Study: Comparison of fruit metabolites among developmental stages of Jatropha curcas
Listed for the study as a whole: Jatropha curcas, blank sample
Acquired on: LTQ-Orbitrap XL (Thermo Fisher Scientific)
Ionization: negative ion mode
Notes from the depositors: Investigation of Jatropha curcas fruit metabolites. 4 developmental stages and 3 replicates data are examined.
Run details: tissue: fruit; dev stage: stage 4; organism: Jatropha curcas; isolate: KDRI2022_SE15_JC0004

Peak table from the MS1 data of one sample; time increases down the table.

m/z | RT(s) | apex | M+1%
518.773 | 336 | 6.0e5 | -
386.809 | 336 | 5.8e5 | -
182.929 | 336 | 5.7e5 | -
522.742 | 336 | 4.8e5 | -
640.690 | 336 | 4.7e5 | -
684.698 | 336 | 4.5e5 | -
602.735 | 336 | 4.3e5 | -
302.848 | 336 | 4.1e5 | -
332.879 | 336 | 3.7e5 | -
248.918 | 336 | 3.6e5 | -
310.897 | 336 | 3.5e5 | -
416.840 | 336 | 3.3e5 | -
776.623 | 336 | 3.2e5 | -
556.729 | 336 | 3.1e5 | -
500.802 | 336 | 2.8e5 | -
472.768 | 336 | 2.7e5 | -
226.936 | 336 | 2.6e5 | -
686.696 | 336 | 1.9e5 | -
504.767 | 336 | 1.6e5 | -
588.724 | 336 | 1.6e5 | -
128.963 | 336 | 9.3e4 | -
540.734 | 340 | 7.1e5 | -
622.698 | 340 | 6.2e5 | -
624.696 | 340 | 5.5e5 | -
338.825 | 340 | 4.8e5 | -
706.659 | 340 | 4.8e5 | -
708.657 | 340 | 4.0e5 | -
790.621 | 340 | 3.5e5 | -
254.863 | 340 | 3.1e5 | -
792.618 | 340 | 3.1e5 | -
698.629 | 340 | 3.1e5 | -
714.672 | 340 | 2.7e5 | -
392.843 | 340 | 1.9e5 | -
458.771 | 340 | 1.9e5 | -
476.804 | 340 | 1.5e5 | -
514.759 | 340 | 8.1e4 | -
276.824 | 341 | 7.2e5 | -
294.866 | 341 | 6.2e5 | -
204.889 | 341 | 5.3e5 | -
530.706 | 341 | 3.2e5 | -
